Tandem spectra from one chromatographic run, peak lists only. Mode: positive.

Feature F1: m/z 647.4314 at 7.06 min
122.0939 57
143.1285 48
309.1917 52
329.1848 57
491.2326 48
529.2902 57
603.4174 52
610.1364 49
623.9205 51
647.4293 100

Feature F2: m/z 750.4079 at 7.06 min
200.0817 20
323.0850 20
346.7509 20
579.3495 23
693.3508 45
709.3785 89
710.3782 100
711.3683 50
712.3818 53
737.0379 22

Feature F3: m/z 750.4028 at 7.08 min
307.1089 21
694.3578 21
695.3184 30
696.3544 24
709.3768 88
710.3788 100
711.3694 52
712.3926 20
713.3463 21
716.9498 20

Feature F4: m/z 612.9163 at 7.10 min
100.1108 100
140.1483 52
157.0930 49
219.1772 49
225.1759 52
281.0580 50
288.1834 49
352.7545 57
392.2548 49
456.3315 50

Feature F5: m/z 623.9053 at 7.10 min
427.2321 23
508.3449 24
568.3837 40
568.8520 38
611.8943 29
614.8926 27
616.4052 24
620.9053 39
621.4139 56
623.9094 100

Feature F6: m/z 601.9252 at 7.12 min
100.1116 80
156.1044 67
156.1384 100
199.1449 45
210.1515 42
224.1601 41
241.1905 36
269.1794 37
298.2104 41
307.2001 45

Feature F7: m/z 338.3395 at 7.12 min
129.8749 83
147.0413 81
148.9808 98
158.0903 79
164.1078 77
201.0373 100
212.1480 85
229.1422 100
253.1509 96
302.2697 100

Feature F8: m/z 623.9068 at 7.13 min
127.1447 34
226.9466 29
313.1771 43
554.3630 33
567.8418 39
568.3630 33
615.8975 34
620.4007 55
621.4207 44
623.9091 100

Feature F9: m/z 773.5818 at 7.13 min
120.9863 33
141.9261 26
144.0731 27
203.1396 25
219.1733 53
220.1785 36
287.1847 31
537.0897 24
659.4368 42
773.5836 100

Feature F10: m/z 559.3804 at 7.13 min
128.0395 16
205.0990 20
214.1210 14
298.0661 14
333.1293 15
389.3006 20
521.3768 15
526.1765 16
543.9894 16
559.3824 100

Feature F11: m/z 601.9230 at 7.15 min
108.8869 33
142.0830 45
143.0826 30
156.1000 100
158.1052 30
224.1635 43
241.1854 36
270.1816 47
335.2942 35
425.3448 33

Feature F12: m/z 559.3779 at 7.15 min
109.0989 76
245.2549 84
331.1630 78
392.8823 81
401.1472 100
427.2310 74
501.3332 91
556.4406 76
557.0183 88
557.4484 91

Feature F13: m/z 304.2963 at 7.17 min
91.0568 63
93.0621 42
112.8815 34
118.9108 49
120.0760 51
212.2365 100
213.2345 41
213.2536 53
275.1167 42
302.3003 42

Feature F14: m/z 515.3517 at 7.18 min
105.0660 21
109.0987 18
123.1190 23
162.1348 18
186.8961 18
215.1763 18
242.8510 20
469.2927 19
513.4105 28
515.3482 100

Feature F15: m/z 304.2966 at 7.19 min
91.0570 35
132.0660 34
150.0954 30
151.0870 31
167.1121 33
178.9659 37
212.2367 100
213.1026 36
259.2226 38
302.1794 30

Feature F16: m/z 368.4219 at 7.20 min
100.9452 10
111.0471 13
142.1537 11
143.0784 10
145.0216 13
182.0358 10
333.2742 11
342.2693 11
366.2839 10
368.4232 100

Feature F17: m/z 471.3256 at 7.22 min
133.0680 31
177.0538 23
185.1290 28
249.1980 28
363.1744 23
451.4002 27
468.2931 27
469.3409 25
469.3706 42
471.3275 100

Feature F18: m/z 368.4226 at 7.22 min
95.9881 16
107.0812 16
145.0325 17
185.1182 16
237.0548 16
239.1310 17
285.2077 21
331.1411 19
340.2763 22
368.4215 100

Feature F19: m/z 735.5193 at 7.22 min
129.9859 17
158.0250 19
173.0799 17
189.0931 21
397.2734 19
409.2481 21
559.1479 21
692.4396 17
719.3990 15
735.5200 100

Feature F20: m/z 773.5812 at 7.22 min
157.9800 15
163.1121 16
218.2500 14
219.1744 100
220.1792 15
240.1169 16
245.1893 14
397.2179 22
507.3359 15
773.5839 33

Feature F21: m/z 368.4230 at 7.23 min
145.0967 14
170.0971 13
198.1238 14
255.1971 13
268.9777 13
281.1814 15
292.0856 15
310.8102 14
341.1321 13
368.4243 100

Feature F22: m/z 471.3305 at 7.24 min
94.0749 55
102.0883 40
135.1002 38
148.0781 49
159.1102 37
184.8907 46
343.1423 38
353.9142 54
455.4475 45
471.3263 100

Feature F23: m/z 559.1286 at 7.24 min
78.9297 44
187.0649 41
209.1116 46
303.1452 42
429.8015 47
485.2593 56
515.4601 42
520.3748 44
555.8531 42
559.1230 100

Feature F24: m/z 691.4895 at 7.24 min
268.9613 17
313.1824 16
415.2572 16
448.2844 15
553.3892 22
611.4142 16
622.8808 16
676.1011 16
689.4204 16
691.4915 100

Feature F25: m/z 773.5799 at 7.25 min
96.0797 40
115.0766 44
219.1730 100
220.1788 43
333.7720 45
453.7160 42
467.3586 46
531.1913 43
771.4874 62
773.5730 85

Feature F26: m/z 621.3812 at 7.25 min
229.0754 80
311.2912 68
314.1757 89
380.1530 66
553.3823 83
554.2634 70
577.4237 70
614.3954 72
619.3983 77
619.4644 100

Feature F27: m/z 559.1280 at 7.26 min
83.0222 38
206.0006 41
207.0332 39
223.0755 41
223.8699 39
225.0443 32
248.9971 38
330.1243 32
556.3906 32
559.1257 100

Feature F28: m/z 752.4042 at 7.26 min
286.1869 13
487.1823 14
695.3282 13
695.3820 16
709.3796 69
710.3765 39
711.3740 100
712.3839 37
749.5016 22
750.5098 25

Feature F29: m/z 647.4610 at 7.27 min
124.0840 13
180.9151 16
308.7823 13
351.2350 13
447.0680 13
562.3888 13
607.5038 13
644.5340 14
645.4951 22
647.4672 100

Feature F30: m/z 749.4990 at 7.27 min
117.0861 18
521.2264 32
693.3630 43
694.3396 27
695.3347 26
709.3793 100
709.4769 19
710.3810 74
711.3773 95
749.5063 76

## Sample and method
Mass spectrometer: maXis
Sample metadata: extract: methanol; run type: standard; dose: 10 µM
Project: NIH Pharmacologically Active Library
Accession: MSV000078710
